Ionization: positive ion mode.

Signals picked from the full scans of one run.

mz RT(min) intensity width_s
149.021 16.78 2.3e1 5
802.771 16.78 2.1e1 4
491.419 16.78 2.0e1 9
603.539 16.79 6.3e1 13
617.558 16.79 6.2e1 16
510.477 16.79 5.5e1 6
688.640 16.79 5.3e1 2
466.412 16.79 1.9e1 7
538.509 16.79 8.6e1 4
650.627 16.79 8.6e1 6
540.527 16.79 7.2e1 16
678.665 16.79 6.2e1 5
724.641 16.79 3.1e1 4
326.873 16.79 2.3e1 4
468.435 16.79 1.8e1 6
508.468 16.80 5.8e1 16
663.640 16.80 4.6e1 3
313.228 16.80 2.3e1 10
559.466 16.81 4.4e1 6
397.309 16.81 2.8e1 5
676.643 16.82 8.4e1 19
621.582 16.82 6.7e1 5
656.584 16.82 5.2e1 5
659.611 16.82 5.1e1 7
684.613 16.82 4.9e1 18
558.480 16.82 3.8e1 5
507.450 16.82 2.7e1 10
421.314 16.82 2.3e1 5
472.476 16.82 2.2e1 11
567.544 16.83 6.7e1 8
647.606 16.83 5.5e1 9
691.644 16.83 4.4e1 5
525.497 16.83 4.0e1 4
726.667 16.83 2.9e1 7
703.649 16.83 2.5e1 3
136.018 16.83 2.1e1 2
143.061 16.83 1.9e1 5
658.605 16.84 6.7e1 9
498.486 16.84 4.9e1 21
716.674 16.84 4.9e1 6
615.541 16.84 4.6e1 4
523.483 16.84 4.1e1 8
528.520 16.84 3.6e1 4
543.451 16.84 2.1e1 4
581.564 16.84 7.0e1 7
593.559 16.84 7.0e1 15
690.655 16.84 6.1e1 9
549.499 16.84 5.9e1 14
543.435 16.84 3.3e1 9
497.462 16.84 2.3e1 4
562.518 16.85 7.8e1 4
614.530 16.85 5.7e1 6
546.482 16.85 4.7e1 7
456.454 16.85 1.8e1 3
554.539 16.86 8.2e1 8
537.157 16.86 4.8e1 4
639.627 16.86 4.0e1 8
482.448 16.86 3.7e1 10
533.458 16.86 3.5e1 6
326.868 16.86 2.1e1 4
536.150 16.87 7.8e1 5
591.540 16.87 6.6e1 4
623.603 16.87 6.5e1 3
541.109 16.87 4.5e1 6
573.483 16.87 4.5e1 6
494.452 16.87 3.9e1 12
566.863 16.87 3.8e1 6
484.467 16.87 3.7e1 11
480.438 16.87 3.6e1 7
544.462 16.87 3.2e1 6
624.614 16.88 8.6e1 12
579.548 16.88 7.0e1 15
569.572 16.88 5.0e1 8
541.535 16.88 3.4e1 5
506.456 16.88 3.2e1 5
538.148 16.88 3.0e1 5
545.467 16.88 2.9e1 9
605.875 16.88 2.1e1 3
754.689 16.88 1.9e1 9
327.238 16.88 1.8e1 4
526.518 16.89 7.3e1 9
617.551 16.89 6.9e1 9
534.482 16.89 6.7e1 10
605.555 16.89 6.7e1 9
525.505 16.89 4.7e1 18
601.521 16.89 4.7e1 9
498.893 16.89 4.6e1 10
696.622 16.89 4.5e1 4
542.536 16.89 4.0e1 5
555.558 16.89 3.2e1 5
712.643 16.89 3.0e1 5
514.528 16.89 3.0e1 3
638.631 16.90 8.1e1 7
678.651 16.90 7.4e1 7
635.604 16.90 7.2e1 22
522.488 16.90 6.5e1 5
659.596 16.90 6.0e1 9
586.516 16.90 5.8e1 13
690.663 16.90 5.8e1 7
532.464 16.90 4.3e1 12
399.294 16.90 4.3e1 6
625.633 16.90 3.3e1 4
521.472 16.90 3.0e1 4
528.528 16.90 2.7e1 5
504.432 16.90 2.1e1 7
652.626 16.90 7.9e1 4
682.616 16.90 5.7e1 5
575.508 16.90 5.2e1 7
585.492 16.90 3.6e1 4
541.527 16.90 2.9e1 4
611.492 16.90 2.8e1 5
726.654 16.90 2.6e1 4
621.595 16.91 7.9e1 12
609.594 16.91 7.5e1 6
674.632 16.91 7.4e1 17
560.503 16.91 6.6e1 7
572.492 16.91 5.1e1 6
643.576 16.91 4.5e1 3
399.300 16.91 4.2e1 9
157.081 16.91 3.9e1 7
506.447 16.91 3.8e1 10
533.451 16.91 3.7e1 2
597.599 16.91 3.5e1 4
507.445 16.91 3.3e1 7
518.453 16.91 3.2e1 7
469.903 16.91 3.1e1 5
710.647 16.91 3.0e1 4
392.291 16.91 2.2e1 4
838.797 16.91 2.1e1 7
595.574 16.92 7.6e1 12
649.619 16.92 6.1e1 15
443.325 16.92 4.3e1 9
498.885 16.92 4.1e1 6
542.550 16.92 3.5e1 5
744.693 16.92 3.3e1 3
545.457 16.92 2.7e1 5
660.616 16.93 8.3e1 21
619.574 16.93 7.7e1 31
560.494 16.93 6.6e1 15
605.567 16.93 6.6e1 7
647.602 16.93 5.8e1 5
520.460 16.93 5.2e1 7
509.480 16.93 3.9e1 4
559.473 16.93 3.8e1 5
671.612 16.93 3.5e1 6
527.517 16.93 3.4e1 14
492.434 16.93 2.8e1 5
441.315 16.93 2.1e1 4
430.903 16.94 8.7e1 18
664.644 16.94 8.5e1 14
603.546 16.94 7.2e1 6
688.643 16.94 6.0e1 9
551.512 16.94 5.7e1 5
702.656 16.94 5.5e1 9
553.532 16.94 5.4e1 9
589.519 16.94 5.4e1 8
443.317 16.94 4.6e1 5
572.501 16.94 4.2e1 9
602.549 16.95 8.3e1 5
702.669 16.95 5.2e1 4
629.563 16.95 5.1e1 6
692.670 16.95 4.6e1 3
689.639 16.95 4.5e1 5
714.657 16.95 4.3e1 3
669.571 16.95 3.5e1 6
511.490 16.95 2.7e1 5
530.826 16.95 2.4e1 4
609.581 16.95 8.4e1 10
602.538 16.95 7.9e1 8
577.528 16.95 6.2e1 5
414.257 16.95 5.2e1 4
546.483 16.95 5.0e1 3
673.607 16.95 4.4e1 5
528.535 16.95 3.2e1 4
605.876 16.95 1.9e1 3
481.437 16.95 1.8e1 6
588.522 16.96 7.0e1 6
614.534 16.96 5.8e1 6
645.586 16.96 5.6e1 16
637.626 16.96 5.1e1 6
599.512 16.96 3.6e1 7
500.493 16.96 1.8e1 4
538.516 16.97 8.6e1 4
144.981 16.97 6.6e1 6
623.596 16.97 6.6e1 7
574.505 16.97 6.3e1 6
694.692 16.97 4.3e1 4
491.418 16.97 2.2e1 2
685.608 16.98 3.1e1 5
555.544 16.98 3.0e1 2
685.421 16.99 6.7e1 4
587.504 16.99 4.1e1 4
221.172 16.99 3.7e1 4
706.696 16.99 2.8e1 2
741.833 16.99 1.8e1 5
680.682 17.00 5.2e1 6
627.544 17.00 3.9e1 5
248.155 17.00 2.6e1 4
240.225 17.01 6.5e1 3
338.992 17.01 4.4e1 5
